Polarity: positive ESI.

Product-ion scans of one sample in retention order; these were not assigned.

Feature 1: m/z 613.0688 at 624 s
strong (>30%): 609.4208 609.7552 610.0893
medium (5-30%): 609.0837 610.4273
weak (<5%): 613.0663

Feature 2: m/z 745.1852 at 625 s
strong (>30%): 745.1784
medium (5-30%): 175.1507 244.1603 249.1870 350.9995 355.2389 369.2823 371.2617 397.1000 401.2157 419.2221 439.1996 449.2965 487.3272 488.3317 496.3286 525.3494 575.1951 610.3034 632.9397 659.4092 663.9642 668.4782 675.0317 680.4385 693.1458 725.8430 726.1665 742.0269 742.5161 742.6125 743.0797

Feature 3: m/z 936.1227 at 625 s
strong (>30%): 901.6300 902.1349 902.6359 903.1364
medium (5-30%): 87.0539 153.1210 637.4689 687.4780 902.5726 906.4693 931.6115 931.6530 932.1470 932.6823 933.1904
weak (<5%): 117.9646 190.9959 197.1062 211.0261 214.1471 247.0347 419.3146 608.7726 627.9392 753.9664 789.1979 805.0338 837.8297 872.6388 878.2693 901.5486 901.8201 903.3150 919.1164 933.8821 934.4848

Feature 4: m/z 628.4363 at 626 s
strong (>30%): 608.7531 609.0843 628.4371
medium (5-30%): 243.1736 463.0771 544.1917 609.4193 609.7569 625.3178 626.7874
weak (<5%): 173.1545 174.1587 214.1572 231.1279 273.1697 412.2567 582.4207 585.0609 596.5622 609.2882 609.4829 613.3371 620.0654 620.7659 621.3759 624.9799 625.0617

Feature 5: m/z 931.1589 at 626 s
strong (>30%): 901.6349 902.1362 931.1525
medium (5-30%): 115.1092 120.9855 409.1489 431.1934 598.7186 599.2321 762.0674 808.0162 845.6003 881.2223 900.6853 900.8516 902.6401 903.1552 903.6333 928.1407 929.6370
weak (<5%): 177.1565 301.2170 405.0041 425.2531 619.3870 729.4299 823.5794 844.5516 862.0636 900.3132 926.6573 926.7366 927.6818 928.4892 928.6125 928.6871

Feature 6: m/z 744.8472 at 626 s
strong (>30%): 744.8422
medium (5-30%): 87.0413 117.0918 122.0242 159.1439 175.1267 178.9818 195.8081 241.0645 243.1842 247.8227 297.1295 298.7355 298.8813 342.2227 390.3105 427.7917 437.2088 459.2100 467.3134 505.2651 525.8542 543.0176 607.2768 609.7553 621.4178 703.9817 725.5012 736.4653 741.5410 741.8199 742.5237 742.7646 743.0364 743.2009

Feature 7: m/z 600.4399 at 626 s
strong (>30%): 81.0286 115.1095 173.1506 214.1548 243.1752 272.1972 301.2189
medium (5-30%): 117.0906 175.1238 185.1320 200.2401 233.1726 247.1639 285.8562 286.1987 289.2487 330.2393 330.7473 350.2419 369.2637 371.2397 399.2742 429.1535 430.2859 445.3223 524.3602 566.1055 573.8846

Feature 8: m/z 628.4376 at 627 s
strong (>30%): 608.7501 628.4349
medium (5-30%): 173.1540 609.0853 609.4185
weak (<5%): 99.0814 214.1580 235.1869 243.1738 272.7066 273.1672 286.2048 298.9065 325.2220 379.2561 456.1373 460.3008 510.9955 540.7659 574.3246 583.7393 600.5592 609.7698 624.8156 625.2967 626.1738

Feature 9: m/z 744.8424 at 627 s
strong (>30%): 245.1705 744.8495
medium (5-30%): 125.1367 131.0699 212.0947 217.0930 251.1613 267.1209 305.8686 344.2516 364.2417 368.2217 407.2199 423.2638 551.3848 583.4019 605.3353 617.4143 690.9650 699.8011 729.4771 738.9516 740.9974 741.0423 741.2048 741.3419 743.0326 743.2408

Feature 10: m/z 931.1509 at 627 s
strong (>30%): 901.6376 902.1381 902.6385 931.1623
medium (5-30%): 139.0698 266.1387 267.1693 293.1334 301.7195 391.0110 702.4760 727.5483 745.5164 776.6693 849.6013 859.4286 879.4830 899.8667 903.1275 905.3807 927.6756 927.9441 928.1878 928.6766 928.7512
weak (<5%): 155.0717 173.1539 231.1963 371.1831 722.5045 845.5827 871.9239 903.2457 903.6254 913.1383 918.2274

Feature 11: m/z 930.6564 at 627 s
strong (>30%): 901.6388 930.6589
medium (5-30%): 902.1303 902.6336 928.1920 928.6897
weak (<5%): 81.0725 109.0960 123.0382 173.1544 215.0658 217.1057 226.0133 240.9551 243.1566 303.2206 427.1982 463.3708 495.2699 525.3590 594.5420 612.9157 796.8198 825.8168 875.1222 881.7733 892.6411 901.2214 903.1410 919.1085 924.2416 926.6508 927.1630 927.3983 927.6161 927.9580

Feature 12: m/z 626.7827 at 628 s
strong (>30%): 623.0370 624.0380
medium (5-30%): 75.0385 115.1078 137.0520 173.1513 185.1283 243.9393 248.9193 255.0265 365.1424 393.0067 393.9579 438.2805 539.8254 540.0800 541.0101 559.0146 565.9649 608.7563 609.4172 623.0914 623.4771 624.3776 624.4045 625.0256

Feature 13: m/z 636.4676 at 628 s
strong (>30%): 636.4658
medium (5-30%): 115.1094 151.0625 155.1573 189.0070 200.8201 209.0738 216.9189 227.1266 230.0333 247.0699 295.1978 336.0857 345.1445 353.0089 385.1811 394.2282 433.2695 448.3250 486.3382 487.3432 495.2906 570.3350 587.2675 602.7966 603.4227 608.7498 632.9734 633.1616 633.2701 633.3699 633.4569 634.1837 634.4185 634.4940 634.9185

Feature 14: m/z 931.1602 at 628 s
strong (>30%): 931.1583
medium (5-30%): 901.6386 902.1364 902.6371 928.6808 929.6590
weak (<5%): 104.1021 185.1326 192.9424 217.1033 311.1418 335.8427 359.2414 745.1808 745.9633 779.5485 829.0654 835.5678 839.1433 856.1011 890.6062 892.1282 903.1472 910.2192 922.8589 923.4833 924.4060 925.9933 926.9954 927.3940 927.6781 927.8934 928.1946 928.5099 928.5896 929.1880

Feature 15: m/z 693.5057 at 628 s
strong (>30%): 693.5018
medium (5-30%): 80.9410 87.0414 123.0409 173.1544 175.1372 245.0355 249.1463 251.0781 274.9048 277.0391 355.1790 517.4581 519.8306 544.8681 545.3621 611.9261 625.9305 662.1239 685.9509 689.4900 689.9398 690.4930 690.9953 691.1210 691.7963

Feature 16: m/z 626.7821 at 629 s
strong (>30%): 609.0798 623.0350 624.0373
medium (5-30%): 117.0990 123.0758 243.1651 245.9385 247.1698 265.7202 266.8454 323.1240 331.2088 360.9619 402.2820 510.9734 562.9656 569.3779 583.3842 608.7383 609.4222 623.1003 623.6727 623.7499

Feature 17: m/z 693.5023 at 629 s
strong (>30%): 693.5024
medium (5-30%): 183.1005 214.1532 272.6972 304.9766 311.1901 362.1450 512.6727 609.7411 616.0941 631.0300 659.9841 689.8115 691.4574 691.5222
weak (<5%): 104.9891 145.0297 173.0807 174.1479 261.1368 365.1615 413.2940 492.2911 497.3296 518.4816 628.0967 659.6897 674.4913 680.4637 686.4689 690.9788 691.1395 691.2017 691.8135

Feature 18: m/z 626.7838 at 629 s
strong (>30%): 243.1827 272.7039 541.0154 542.0137 623.0272 623.3771 624.0309
medium (5-30%): 173.1485 185.1379 245.9379 247.8403 272.1977 371.2374 540.0157 576.0036 582.2217 609.2029 609.7603 619.4774 622.4353 623.1534 626.7753

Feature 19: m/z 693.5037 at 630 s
strong (>30%): 693.5004
medium (5-30%): 301.2222 626.9447 691.0098 691.4949
weak (<5%): 149.0261 190.9030 243.1734 295.1649 396.9312 411.2473 419.2236 429.2813 523.0842 623.4523 625.4385 650.0668 651.0676 668.9609 681.2083 681.3057 681.9236 691.3118 691.8190

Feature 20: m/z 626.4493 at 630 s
strong (>30%): 623.0329
medium (5-30%): 81.0264 117.0897 144.0140 173.1496 185.0287 214.1567 228.9753 243.1684 243.9380 250.9158 267.9402 285.8296 291.9305 307.3601 327.2235 345.9665 387.2309 475.9929 539.9980 541.0069 559.0117 589.8002 594.7192 603.4063 609.0810 619.5953 621.1109 621.3411 622.0390 624.0319
